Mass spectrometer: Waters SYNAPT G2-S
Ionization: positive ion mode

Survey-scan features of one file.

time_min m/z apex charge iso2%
10.35 715.0468 6.2e3 - -
10.35 764.0857 5.6e3 - -
10.35 753.0672 5.5e3 - -
10.35 743.8697 5.2e3 - -
10.35 736.1246 5.0e3 - -
10.35 735.0668 4.8e3 - -
10.35 773.6794 4.3e3 - -
10.41 769.4815 8.6e3 - -
10.41 811.5175 8.5e3 - -
10.41 803.5130 6.9e3 - -
10.41 689.4359 6.7e3 - -
10.41 756.2689 5.5e3 - -
10.41 819.3236 5.2e3 - -
10.41 793.0037 4.6e3 - -
10.41 706.0427 4.5e3 - -
10.41 709.9516 4.4e3 - -
10.41 732.9559 4.3e3 - -
10.49 695.4428 1.0e4 - -
10.49 688.4330 7.2e3 - -
10.49 743.2782 6.2e3 - -
10.49 706.2428 6.0e3 - -
10.49 713.4430 5.9e3 2 -
10.49 744.0662 5.7e3 - -
10.49 764.4713 5.3e3 - -
10.49 718.9471 5.3e3 - -
10.49 764.2842 4.9e3 - -
10.49 714.4383 4.8e3 - -
10.55 758.5667 3.9e4 1 -
10.55 780.5482 2.4e4 1 -
10.55 796.5158 1.5e4 - -
10.55 773.4989 7.7e3 - -
10.55 707.4486 7.1e3 - -
10.55 786.4927 7.1e3 - -
10.55 764.4812 6.8e3 - -
10.55 721.4474 6.2e3 - -
10.55 823.5278 5.8e3 - -
10.55 678.4345 5.4e3 - -
10.55 705.0544 4.9e3 - -
10.55 767.6792 4.8e3 - -
10.55 801.5202 4.7e3 - -
10.55 671.9255 4.5e3 - -
10.55 782.9961 3.4e3 - -
10.63 848.5384 9.3e3 - -
10.63 705.4528 8.2e3 - -
10.63 748.4830 6.7e3 - -
10.63 835.5373 6.2e3 - -
10.63 665.4108 6.1e3 1 -
10.63 668.4221 5.8e3 - -
10.63 744.9724 5.2e3 - -
10.63 707.2674 5.1e3 - -
10.63 709.0448 4.9e3 - -
10.63 759.0740 4.9e3 - -
10.63 774.3088 4.7e3 - -
10.63 746.8751 4.5e3 - -
10.63 716.8574 4.3e3 - -
10.63 754.8094 4.3e3 - -
10.63 720.2604 3.7e3 - -
10.63 710.4418 3.7e3 2 -
10.69 747.4767 8.0e3 - -
10.69 776.4992 6.4e3 - -
10.69 718.4625 5.2e3 - -
10.69 726.9646 4.5e3 - -
10.69 794.5155 4.3e3 - -
10.69 736.4848 4.3e3 - -
10.69 721.0495 4.3e3 - -
10.69 737.2770 3.9e3 - -
10.76 769.4943 7.1e3 1 -
10.76 725.4727 4.9e3 - -
10.76 753.4903 4.2e3 - -
10.76 767.2848 4.2e3 - -
10.76 707.1063 3.9e3 - -
10.76 805.3131 3.6e3 - -
10.84 728.4708 6.7e3 - -
10.84 807.5103 6.7e3 - -
10.84 653.4101 6.3e3 - -
10.84 763.4941 5.7e3 - -
10.84 712.0442 3.9e3 - -
10.84 788.2900 3.6e3 - -
10.84 770.6842 3.4e3 - -
10.84 766.2954 3.4e3 - -
10.90 685.4411 5.2e3 - -
10.90 701.4549 4.9e3 - -
10.90 701.2721 4.8e3 - -
10.90 710.4573 4.4e3 - -
10.90 750.0720 4.3e3 - -
10.90 799.5016 4.3e3 - -
10.90 709.2767 4.3e3 - -
10.90 757.4736 4.1e3 - -
10.90 765.5056 4.1e3 - -
10.90 721.4520 4.0e3 - -
10.90 731.4726 4.0e3 - -
10.90 788.9996 3.5e3 - -
10.90 656.4094 3.4e3 - -
10.98 726.2874 5.7e3 - -
10.98 803.5039 4.6e3 - -
10.98 737.4609 4.6e3 - -
10.98 731.2753 3.8e3 - -
10.98 777.4859 3.7e3 - -
11.04 716.4451 5.1e3 - -
11.04 672.4286 4.3e3 - -
